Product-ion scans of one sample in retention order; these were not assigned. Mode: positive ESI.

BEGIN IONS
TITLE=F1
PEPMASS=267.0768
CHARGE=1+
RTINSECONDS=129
107.050 255
111.956 179
117.019 422
119.033 278
122.973 222
124.002 171
126.071 187
132.068 232
134.045 461
136.062 999
156.889 207
157.022 199
157.073 160
176.053 957
END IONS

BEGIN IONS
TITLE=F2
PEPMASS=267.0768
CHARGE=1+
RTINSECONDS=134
102.951 225
107.051 128
111.089 163
119.036 367
121.023 427
125.070 126
134.042 225
136.060 428
137.053 341
148.020 143
175.046 114
176.055 999
219.044 176
223.100 144
END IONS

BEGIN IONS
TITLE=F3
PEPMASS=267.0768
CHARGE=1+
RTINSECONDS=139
108.056 190
108.068 421
114.953 289
115.009 208
119.034 448
121.036 243
121.076 417
122.081 221
136.060 999
148.022 233
158.078 324
174.874 204
203.079 273
208.921 201
END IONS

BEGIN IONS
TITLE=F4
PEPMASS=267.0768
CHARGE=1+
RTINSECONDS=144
110.033 402
120.026 677
121.074 443
134.044 330
134.961 652
136.062 999
165.050 219
165.986 239
169.016 534
176.055 897
177.046 220
183.003 460
193.044 468
202.898 399
END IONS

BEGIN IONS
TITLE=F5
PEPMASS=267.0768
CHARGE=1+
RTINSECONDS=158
102.953 310
105.996 237
107.046 210
108.009 414
109.988 419
119.036 362
136.061 812
153.098 227
176.002 429
176.053 999
177.051 332
177.135 372
180.918 347
241.028 245
END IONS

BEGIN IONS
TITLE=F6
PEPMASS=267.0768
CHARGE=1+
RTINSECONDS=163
100.074 188
102.952 468
119.036 259
130.095 409
134.041 180
136.059 451
171.007 179
173.106 127
175.043 499
176.053 999
179.014 281
180.064 287
208.921 379
217.026 409
END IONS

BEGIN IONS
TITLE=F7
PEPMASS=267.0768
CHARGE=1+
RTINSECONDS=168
100.075 712
108.055 214
118.066 355
119.036 450
121.968 307
125.073 488
127.024 195
136.059 999
138.964 251
139.994 170
150.981 172
164.993 397
168.099 208
188.995 230
END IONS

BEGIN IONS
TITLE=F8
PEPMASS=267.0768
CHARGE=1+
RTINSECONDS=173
102.950 218
107.047 248
110.068 363
110.096 167
126.088 271
135.018 216
136.059 226
136.928 282
143.052 254
145.074 253
176.056 999
180.073 217
206.083 229
217.028 217
END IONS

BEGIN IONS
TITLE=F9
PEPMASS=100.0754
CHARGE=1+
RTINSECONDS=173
100.072 999
100.424 265
END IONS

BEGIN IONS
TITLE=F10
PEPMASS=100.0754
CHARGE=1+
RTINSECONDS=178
100.074 999
END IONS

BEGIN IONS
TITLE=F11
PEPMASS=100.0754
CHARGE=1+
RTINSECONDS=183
100.077 999
END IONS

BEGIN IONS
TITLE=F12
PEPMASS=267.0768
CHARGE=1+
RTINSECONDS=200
108.056 374
110.057 170
110.072 521
123.043 370
125.072 610
130.063 999
133.971 691
146.990 166
147.994 140
150.978 241
165.999 283
174.874 371
176.052 652
203.043 218
END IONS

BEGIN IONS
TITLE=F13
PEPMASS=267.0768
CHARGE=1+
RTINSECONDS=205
108.055 614
114.073 859
118.063 999
119.033 274
136.059 542
137.052 552
152.067 337
153.040 389
158.060 194
176.054 839
212.064 419
219.935 339
221.141 210
229.895 318
END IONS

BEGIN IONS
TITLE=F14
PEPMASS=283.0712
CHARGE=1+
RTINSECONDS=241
107.021 488
107.082 404
108.078 331
125.068 456
133.038 554
134.081 536
140.914 999
156.893 818
158.934 544
172.928 460
181.091 389
185.088 395
210.920 754
223.923 360
END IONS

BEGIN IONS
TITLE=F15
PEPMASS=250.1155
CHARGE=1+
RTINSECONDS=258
110.070 999
112.070 74
113.034 151
120.954 73
131.066 63
144.993 117
145.074 86
146.058 72
147.091 57
149.105 77
149.906 92
160.071 121
176.069 54
195.997 92
END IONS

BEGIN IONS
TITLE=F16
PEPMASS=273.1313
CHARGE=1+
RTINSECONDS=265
110.059 999
111.013 832
114.899 939
119.084 275
121.992 162
132.043 255
137.068 422
140.915 292
145.072 147
158.062 143
166.067 417
183.112 143
195.092 241
201.021 402
END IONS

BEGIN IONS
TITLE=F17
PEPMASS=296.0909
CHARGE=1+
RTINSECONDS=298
112.006 207
122.985 170
137.002 102
137.030 90
138.007 146
138.024 98
140.918 134
150.980 161
164.035 87
165.030 130
166.004 557
166.054 171
167.009 79
209.059 999
END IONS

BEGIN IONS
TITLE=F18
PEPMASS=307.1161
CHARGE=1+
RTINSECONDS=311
105.071 649
113.057 656
132.043 401
138.037 404
144.064 616
167.062 604
174.047 632
177.046 372
182.020 418
186.031 441
189.119 643
193.986 999
203.029 396
207.039 780
END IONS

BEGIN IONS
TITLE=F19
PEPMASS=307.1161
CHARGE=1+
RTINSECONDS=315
106.062 424
121.064 999
122.080 385
124.041 369
127.081 420
138.038 409
139.045 799
152.104 332
162.101 567
190.130 472
211.053 925
212.090 399
213.107 341
274.054 421
END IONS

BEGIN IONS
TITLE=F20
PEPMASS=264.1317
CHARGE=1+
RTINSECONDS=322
107.046 661
110.036 262
120.076 371
121.087 357
123.072 345
130.061 999
143.057 304
146.056 242
150.065 337
187.096 277
198.102 247
202.079 553
214.055 409
231.055 405
END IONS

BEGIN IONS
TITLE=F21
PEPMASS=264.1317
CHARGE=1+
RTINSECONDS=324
104.051 674
105.065 535
108.068 560
120.079 999
121.024 389
130.065 714
132.072 353
148.083 445
154.058 606
164.012 523
182.077 562
189.040 457
197.037 523
208.097 390
END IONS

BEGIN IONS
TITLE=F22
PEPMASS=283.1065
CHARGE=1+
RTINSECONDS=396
107.045 236
108.055 999
109.063 608
130.064 85
131.014 86
132.078 94
134.061 121
140.049 178
151.987 83
167.059 344
187.119 86
198.077 112
212.032 81
235.084 93
END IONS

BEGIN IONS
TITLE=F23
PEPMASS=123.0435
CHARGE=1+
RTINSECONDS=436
107.048 999
108.078 301
END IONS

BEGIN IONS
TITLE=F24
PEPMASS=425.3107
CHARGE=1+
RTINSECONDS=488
100.074 277
112.075 152
114.091 632
121.057 112
129.099 101
130.064 160
137.058 113
140.141 999
167.004 117
168.136 701
181.041 99
185.163 569
213.074 127
213.157 883
END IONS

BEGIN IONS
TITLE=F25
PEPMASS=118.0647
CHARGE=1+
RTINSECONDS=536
104.165 151
114.172 161
116.049 377
116.420 208
118.063 999
END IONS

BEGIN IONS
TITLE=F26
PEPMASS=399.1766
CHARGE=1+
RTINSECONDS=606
105.068 999
107.049 665
117.968 760
125.043 856
132.079 612
135.022 772
138.037 775
166.063 560
240.103 590
250.091 662
267.059 524
273.104 858
280.133 513
315.155 520
END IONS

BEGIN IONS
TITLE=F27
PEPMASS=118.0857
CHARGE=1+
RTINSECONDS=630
103.126 622
109.180 999
116.165 487
END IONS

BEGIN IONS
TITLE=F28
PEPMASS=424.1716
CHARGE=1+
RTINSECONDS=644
110.059 618
111.060 615
133.076 354
136.075 356
140.065 481
146.061 418
150.086 676
168.031 431
184.073 401
197.071 595
248.947 456
310.088 432
328.778 339
424.170 999
END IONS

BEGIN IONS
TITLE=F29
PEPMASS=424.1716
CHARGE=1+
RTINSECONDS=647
120.040 672
130.064 999
181.073 868
182.089 847
185.077 611
220.201 659
241.119 601
246.112 942
250.908 632
263.080 695
276.150 766
286.093 711
350.117 742
350.155 667
END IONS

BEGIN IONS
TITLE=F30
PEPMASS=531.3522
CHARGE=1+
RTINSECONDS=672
107.085 30
110.070 148
162.102 56
166.060 48
207.123 43
218.090 20
235.118 999
406.301 27
513.341 44
531.349 323
END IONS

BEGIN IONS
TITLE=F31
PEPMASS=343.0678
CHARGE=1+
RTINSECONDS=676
106.031 651
113.112 487
120.046 810
130.061 540
132.045 458
132.081 457
166.156 478
182.082 999
195.189 417
225.008 510
233.950 691
247.821 698
257.164 489
281.080 682
END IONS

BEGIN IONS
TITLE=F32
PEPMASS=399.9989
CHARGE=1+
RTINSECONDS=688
193.051 627
205.048 832
205.072 999
206.056 586
229.016 640
237.125 604
244.007 450
253.844 447
279.975 587
280.991 931
291.003 703
294.145 508
326.980 540
353.994 656
END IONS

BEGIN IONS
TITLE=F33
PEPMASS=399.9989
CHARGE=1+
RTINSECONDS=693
129.101 477
130.064 484
143.081 507
205.048 950
229.001 490
252.152 510
261.006 579
272.026 583
274.037 582
280.991 939
298.985 679
309.979 631
325.969 999
326.979 668
END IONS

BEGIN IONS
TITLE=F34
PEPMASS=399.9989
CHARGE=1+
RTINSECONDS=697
103.053 332
130.064 226
135.082 228
147.063 389
149.090 244
153.058 383
155.061 387
167.062 348
195.052 528
205.049 999
218.099 331
271.188 215
299.062 288
327.125 283
END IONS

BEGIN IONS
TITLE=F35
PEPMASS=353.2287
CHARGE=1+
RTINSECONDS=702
105.068 306
117.052 205
118.070 222
121.026 215
123.051 234
133.100 233
145.062 547
155.084 249
168.075 210
168.119 228
176.105 253
181.101 378
208.111 999
217.081 239
END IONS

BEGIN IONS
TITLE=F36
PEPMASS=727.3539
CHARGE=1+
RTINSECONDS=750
116.070 174
183.148 473
211.143 322
229.152 51
261.076 76
262.078 23
289.071 169
326.208 36
374.159 999
375.164 58
402.155 228
END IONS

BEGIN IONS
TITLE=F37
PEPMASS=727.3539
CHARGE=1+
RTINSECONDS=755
116.070 281
183.148 426
211.093 25
211.142 383
212.122 22
229.149 80
257.122 24
261.074 60
289.072 126
326.210 44
374.159 999
375.164 53
402.154 193
546.088 28
END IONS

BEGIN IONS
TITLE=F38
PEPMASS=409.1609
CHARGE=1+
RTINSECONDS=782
109.098 591
133.061 724
133.075 410
133.096 385
137.020 318
153.053 402
154.059 316
168.037 426
228.885 277
230.988 389
241.084 368
292.142 298
364.318 308
409.159 999
END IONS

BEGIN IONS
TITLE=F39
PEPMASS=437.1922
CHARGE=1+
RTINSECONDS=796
108.042 219
109.054 227
119.084 218
121.103 533
122.065 212
137.026 362
137.044 258
145.105 279
168.077 401
214.054 398
252.144 261
303.116 738
434.194 317
437.189 999
END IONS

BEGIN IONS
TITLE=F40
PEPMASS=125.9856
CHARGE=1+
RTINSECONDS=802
107.035 999
108.040 451
119.941 95
END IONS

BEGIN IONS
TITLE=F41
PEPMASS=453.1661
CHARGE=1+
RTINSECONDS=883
111.982 514
124.043 519
125.019 610
140.066 664
156.045 610
185.093 946
249.151 713
258.109 999
272.081 610
286.093 420
294.151 379
311.124 398
359.173 346
370.130 852
END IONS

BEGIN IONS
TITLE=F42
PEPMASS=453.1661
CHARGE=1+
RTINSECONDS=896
105.069 407
120.075 913
147.083 295
164.046 505
189.139 341
245.014 666
266.947 139
282.700 95
300.159 187
315.139 298
341.026 446
348.278 999
358.959 124
381.273 389
END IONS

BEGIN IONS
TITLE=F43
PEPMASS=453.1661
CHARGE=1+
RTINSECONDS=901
107.086 524
123.059 378
124.086 346
161.114 405
173.092 502
196.099 408
207.093 868
250.129 184
258.143 352
321.830 246
325.705 300
348.113 999
350.143 245
359.175 690
END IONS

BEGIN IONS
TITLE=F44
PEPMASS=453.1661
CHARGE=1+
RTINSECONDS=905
105.068 285
114.094 463
122.057 688
153.075 320
153.122 546
163.032 781
196.088 353
214.054 486
253.187 996
253.207 240
276.889 801
295.196 999
315.299 268
362.062 578
END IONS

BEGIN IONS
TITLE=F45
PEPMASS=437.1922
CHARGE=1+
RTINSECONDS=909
106.064 187
107.046 141
108.045 192
109.100 174
124.087 287
135.078 209
141.013 148
149.095 204
152.960 145
254.090 191
259.095 166
303.118 516
305.158 144
437.192 999
END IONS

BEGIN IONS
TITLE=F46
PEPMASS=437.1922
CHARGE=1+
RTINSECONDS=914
101.025 329
103.056 350
140.064 326
152.954 655
155.062 357
169.047 561
205.137 216
211.069 382
284.080 237
298.132 241
303.117 999
305.890 297
405.213 495
437.195 797
END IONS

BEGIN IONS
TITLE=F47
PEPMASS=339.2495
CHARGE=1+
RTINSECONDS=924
125.082 817
135.079 893
140.917 607
160.083 246
167.059 715
175.037 847
178.940 141
204.065 90
208.066 256
215.095 999
220.919 91
278.106 415
294.103 305
316.145 115
END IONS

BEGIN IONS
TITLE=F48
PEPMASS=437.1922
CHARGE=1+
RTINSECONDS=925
108.043 699
143.872 641
145.098 172
169.045 392
201.099 169
232.043 211
259.092 556
263.119 250
288.073 191
303.120 980
304.115 277
337.198 211
355.202 248
437.192 999
END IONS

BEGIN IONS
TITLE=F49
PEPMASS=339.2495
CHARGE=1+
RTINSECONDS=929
105.034 856
107.049 137
133.104 450
158.064 247
167.045 204
169.083 418
183.105 133
183.850 125
255.145 999
264.022 460
END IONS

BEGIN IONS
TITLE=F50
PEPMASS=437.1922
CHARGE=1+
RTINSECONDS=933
108.043 999
119.085 322
123.115 360
143.074 331
169.043 256
206.074 310
225.075 325
250.118 373
259.091 401
303.117 897
316.956 321
319.196 268
337.201 501
437.188 669
END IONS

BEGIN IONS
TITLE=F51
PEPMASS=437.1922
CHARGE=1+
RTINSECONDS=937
107.966 135
117.065 129
125.016 128
139.086 301
169.047 612
177.797 139
201.105 148
259.091 152
303.120 999
304.124 154
311.039 159
319.097 121
334.110 140
437.188 886
END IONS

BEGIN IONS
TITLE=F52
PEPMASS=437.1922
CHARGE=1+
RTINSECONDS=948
108.041 263
137.091 202
155.010 363
155.088 279
156.079 259
157.100 271
215.079 176
231.090 196
238.177 411
259.098 421
300.977 229
303.114 398
400.374 190
437.187 999
END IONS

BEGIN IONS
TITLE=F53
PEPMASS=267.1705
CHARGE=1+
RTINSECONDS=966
105.032 467
107.086 697
109.100 539
132.079 451
147.084 999
149.030 290
151.025 742
165.055 613
167.802 238
182.088 331
187.085 605
199.102 234
251.060 193
260.996 146
END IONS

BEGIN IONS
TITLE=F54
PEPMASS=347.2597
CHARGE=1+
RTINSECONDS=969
100.075 398
105.068 228
107.085 999
113.093 116
120.080 138
121.103 491
123.115 326
164.089 463
177.060 183
177.165 209
189.124 373
191.113 155
214.105 377
217.118 274
END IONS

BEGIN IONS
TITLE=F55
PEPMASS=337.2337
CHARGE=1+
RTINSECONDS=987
105.068 895
109.033 460
123.118 340
127.054 443
130.064 811
154.027 307
165.870 692
167.063 999
182.123 780
192.159 311
238.101 280
253.158 308
279.763 377
320.110 303
END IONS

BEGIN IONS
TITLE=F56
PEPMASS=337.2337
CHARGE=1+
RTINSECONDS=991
108.063 419
109.101 424
110.974 999
120.926 99
121.032 594
124.988 222
133.096 383
134.070 413
139.172 144
149.094 84
167.037 951
222.088 203
238.204 98
319.190 489
END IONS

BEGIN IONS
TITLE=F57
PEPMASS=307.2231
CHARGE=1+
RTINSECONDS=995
123.067 392
132.063 161
135.099 125
160.109 323
173.120 255
174.014 455
185.108 41
207.103 538
252.987 229
259.759 999
259.801 213
294.680 67
END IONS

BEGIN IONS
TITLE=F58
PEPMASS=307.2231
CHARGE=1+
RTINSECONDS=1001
105.068 248
107.085 560
109.100 301
111.046 150
119.068 287
121.063 999
134.090 257
136.013 188
136.075 394
137.019 332
173.861 169
179.123 158
206.153 182
292.126 284
END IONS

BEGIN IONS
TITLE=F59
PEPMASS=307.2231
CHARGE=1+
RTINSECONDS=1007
101.059 106
101.119 111
117.056 517
134.094 999
135.078 148
135.112 548
148.105 492
182.067 333
195.115 185
207.120 340
209.071 375
225.116 292
291.102 644
END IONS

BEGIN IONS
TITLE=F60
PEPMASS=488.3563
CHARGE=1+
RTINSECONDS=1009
107.045 55
119.048 101
121.064 999
122.068 38
133.085 255
135.114 44
147.079 170
149.095 48
165.092 99
177.126 89
207.138 40
233.189 301
277.215 78
292.100 38
END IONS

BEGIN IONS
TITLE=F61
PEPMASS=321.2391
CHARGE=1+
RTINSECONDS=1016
108.045 999
109.027 625
109.063 729
117.066 704
121.102 728
123.082 767
129.070 765
153.055 394
153.136 780
154.078 691
157.100 362
167.986 378
205.087 730
217.026 310
END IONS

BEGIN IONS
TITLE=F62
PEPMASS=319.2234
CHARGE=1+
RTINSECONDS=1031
105.068 520
107.050 551
108.067 999
109.075 244
109.103 393
110.061 516
110.975 544
119.059 360
136.063 455
137.071 688
137.082 477
138.030 660
196.021 419
225.016 334
END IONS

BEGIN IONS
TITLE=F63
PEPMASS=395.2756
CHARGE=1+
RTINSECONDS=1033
100.110 472
101.116 849
105.068 736
107.083 903
109.100 999
110.975 620
127.003 659
139.000 619
141.969 477
145.095 723
173.093 732
189.030 721
197.128 534
321.218 854
END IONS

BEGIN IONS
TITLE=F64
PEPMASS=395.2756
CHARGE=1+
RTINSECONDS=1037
100.110 999
107.085 355
121.060 648
122.973 748
143.082 911
143.827 330
153.016 961
164.104 814
177.130 344
204.010 633
248.104 687
277.143 537
291.283 373
395.275 668
END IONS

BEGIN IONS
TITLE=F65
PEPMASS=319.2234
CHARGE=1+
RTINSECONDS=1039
105.066 375
108.067 999
119.082 257
136.062 400
158.109 237
170.104 421
191.139 420
196.085 250
201.120 477
219.071 363
248.111 216
273.086 195
281.006 887
313.123 225
END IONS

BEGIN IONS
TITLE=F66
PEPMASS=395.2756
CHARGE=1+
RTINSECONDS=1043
100.112 195
132.099 999
136.988 160
138.983 168
156.978 377
163.014 548
169.079 396
171.031 648
181.050 323
182.992 235
185.133 410
218.109 381
221.066 411
248.069 372
END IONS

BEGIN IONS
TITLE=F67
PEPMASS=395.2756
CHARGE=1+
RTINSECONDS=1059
105.068 366
107.045 134
124.988 999
125.058 664
129.066 398
132.103 265
134.069 143
152.982 407
164.028 181
172.085 101
195.899 242
246.033 109
255.172 143
350.084 209
END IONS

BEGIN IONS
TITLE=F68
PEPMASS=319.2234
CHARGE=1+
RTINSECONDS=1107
107.049 95
109.063 999
110.069 356
111.093 84
114.070 150
119.853 80
121.087 164
123.089 139
127.070 280
132.083 485
136.059 638
149.101 177
164.073 136
217.042 466
END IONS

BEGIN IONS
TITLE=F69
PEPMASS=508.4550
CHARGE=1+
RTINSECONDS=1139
100.076 108
111.042 93
111.078 116
111.116 73
124.099 142
131.065 185
133.084 999
149.094 82
152.117 93
170.093 122
177.112 281
371.153 94
410.103 137
462.291 121
END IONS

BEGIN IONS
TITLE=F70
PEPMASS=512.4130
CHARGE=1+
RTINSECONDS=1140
107.068 242
109.063 371
109.097 288
111.116 684
117.088 591
133.084 999
134.093 201
137.135 291
177.112 333
189.091 255
227.115 250
298.048 192
452.300 192
484.111 249
END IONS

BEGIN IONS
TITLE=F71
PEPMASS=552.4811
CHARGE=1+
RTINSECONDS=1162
113.080 240
117.090 296
121.102 192
133.085 999
137.041 166
184.887 378
186.881 265
187.072 377
207.028 231
240.069 172
313.269 169
347.181 196
399.110 152
428.345 185
END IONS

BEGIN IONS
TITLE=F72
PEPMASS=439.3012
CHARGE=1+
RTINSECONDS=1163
100.108 399
101.116 602
102.126 385
107.083 760
121.063 423
123.078 807
159.112 808
161.131 999
170.078 818
178.085 751
180.080 615
263.254 418
379.281 996
421.294 674
END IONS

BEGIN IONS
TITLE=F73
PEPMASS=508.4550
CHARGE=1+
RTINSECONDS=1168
100.076 999
103.073 190
107.058 495
111.039 375
121.061 364
128.067 221
133.086 644
182.155 441
184.891 250
196.085 480
295.214 335
298.090 338
311.250 264
393.171 324
END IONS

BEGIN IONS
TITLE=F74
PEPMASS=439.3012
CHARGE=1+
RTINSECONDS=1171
107.080 913
111.078 997
121.103 737
172.914 352
173.060 493
201.090 395
226.936 387
253.018 619
253.159 369
281.047 692
365.173 999
371.153 358
393.223 722
396.145 519
END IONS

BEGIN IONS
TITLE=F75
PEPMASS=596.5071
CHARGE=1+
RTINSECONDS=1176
125.096 79
133.085 999
177.111 279
188.039 107
215.079 152
224.075 71
227.182 70
247.108 87
261.080 68
299.046 77
313.143 199
324.286 88
329.199 119
447.343 86
END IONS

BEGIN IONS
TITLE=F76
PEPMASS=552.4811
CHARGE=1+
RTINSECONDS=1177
105.071 170
111.115 439
133.083 999
149.130 247
151.097 83
173.075 147
184.884 183
185.889 169
223.128 92
264.266 157
282.280 86
285.187 94
489.355 143
534.377 81
END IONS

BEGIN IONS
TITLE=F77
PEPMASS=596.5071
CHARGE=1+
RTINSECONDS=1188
111.118 202
133.084 999
145.023 106
177.111 159
201.103 68
202.109 61
267.031 57
269.187 74
273.111 50
273.184 62
277.215 51
336.263 62
363.270 47
460.323 60
END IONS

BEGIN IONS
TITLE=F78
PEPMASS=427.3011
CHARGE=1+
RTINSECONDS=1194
105.065 678
109.100 715
114.091 580
120.080 625
122.106 353
123.109 442
148.019 727
167.104 999
225.117 556
257.157 412
271.199 383
327.070 586
409.229 360
427.302 973
END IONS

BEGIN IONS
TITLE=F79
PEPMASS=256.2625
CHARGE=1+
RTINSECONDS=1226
100.074 553
102.094 718
116.106 999
144.079 884
150.162 222
151.045 419
159.075 494
178.062 724
184.030 371
185.036 674
186.046 491
217.781 89
220.110 573
220.164 51
END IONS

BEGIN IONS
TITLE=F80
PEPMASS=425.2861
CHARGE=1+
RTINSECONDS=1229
115.081 201
118.086 185
123.114 139
161.132 141
167.057 212
171.127 140
182.086 213
187.152 243
187.857 169
223.057 191
295.088 304
313.091 318
407.313 140
425.285 999
END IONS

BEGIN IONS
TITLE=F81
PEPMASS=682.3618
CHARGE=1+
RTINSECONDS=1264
105.068 104
159.041 53
163.014 43
203.175 47
247.842 73
351.039 999
383.304 42
393.141 39
407.095 124
497.146 61
497.272 39
552.323 47
553.339 93
565.324 45
END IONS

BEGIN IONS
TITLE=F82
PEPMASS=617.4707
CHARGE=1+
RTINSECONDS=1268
142.075 711
153.124 665
176.150 413
180.139 584
182.156 450
183.078 501
225.094 341
231.122 428
233.088 422
335.218 999
361.118 406
417.276 339
483.369 330
617.472 575
END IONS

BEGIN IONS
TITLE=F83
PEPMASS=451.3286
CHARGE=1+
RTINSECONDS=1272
109.101 595
133.028 484
159.042 812
183.042 483
187.037 999
187.074 549
188.077 661
209.060 483
209.093 918
211.074 485
212.113 637
225.091 443
227.072 620
237.090 497
END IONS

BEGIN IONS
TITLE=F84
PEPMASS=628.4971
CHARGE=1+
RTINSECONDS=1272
101.056 263
111.023 242
121.099 578
131.070 353
133.086 999
141.129 351
159.115 234
219.175 299
304.118 317
314.121 251
341.301 240
360.115 338
385.133 256
593.432 237
END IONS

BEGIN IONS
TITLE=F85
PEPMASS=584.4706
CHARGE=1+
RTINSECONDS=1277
116.072 528
116.894 302
119.061 424
132.077 346
133.085 869
134.066 600
147.079 588
148.039 539
155.176 438
177.107 999
212.109 868
276.098 592
324.094 417
453.750 326
END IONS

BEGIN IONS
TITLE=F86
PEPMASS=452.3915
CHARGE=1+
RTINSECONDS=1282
107.085 559
111.113 778
124.115 809
127.112 564
175.037 999
187.038 619
187.070 593
188.041 652
210.101 549
213.054 546
213.085 671
226.094 569
227.065 581
238.092 733
END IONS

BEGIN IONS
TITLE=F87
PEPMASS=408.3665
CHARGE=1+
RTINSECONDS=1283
107.068 409
130.084 356
133.087 999
145.098 197
150.086 665
158.069 237
200.129 101
216.187 82
225.086 82
292.292 198
322.336 188
333.079 105
352.226 183
362.342 297
END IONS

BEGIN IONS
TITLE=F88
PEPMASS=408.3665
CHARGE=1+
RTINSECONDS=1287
115.087 259
180.077 403
249.052 234
278.047 999
297.171 299
300.720 342
362.348 211
END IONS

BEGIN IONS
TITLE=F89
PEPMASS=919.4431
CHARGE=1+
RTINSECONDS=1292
169.129 72
275.135 70
306.077 56
472.108 43
483.106 94
484.119 51
485.918 38
540.370 42
550.151 40
638.419 40
792.422 90
793.433 524
794.433 35
919.442 999
END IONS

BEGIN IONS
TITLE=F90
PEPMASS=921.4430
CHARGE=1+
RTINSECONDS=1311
133.084 43
443.067 29
484.117 31
485.112 82
486.120 31
527.109 36
554.368 31
692.196 30
792.422 67
793.430 256
794.428 96
795.437 377
796.434 36
921.443 999
END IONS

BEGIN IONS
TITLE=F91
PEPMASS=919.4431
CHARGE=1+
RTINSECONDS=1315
404.291 20
428.047 30
457.062 26
469.084 44
484.108 43
487.144 26
582.186 33
603.354 21
607.138 23
637.406 24
792.428 91
793.435 739
794.438 125
919.441 999
END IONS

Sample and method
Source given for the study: Environmental
Mass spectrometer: Agilent 6545 LC/Q-TOF
Study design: Ex vivo communities derived from human microbiome samples were incubated with a range of drugs to study microbial drug metabolism. Runs cover drug incubations in several donor communities and in GAM medium with each drug.
Medium: GAM medium
Treatment: Clonazepam
Dataset: Drug metabolism by the human gut microbiome
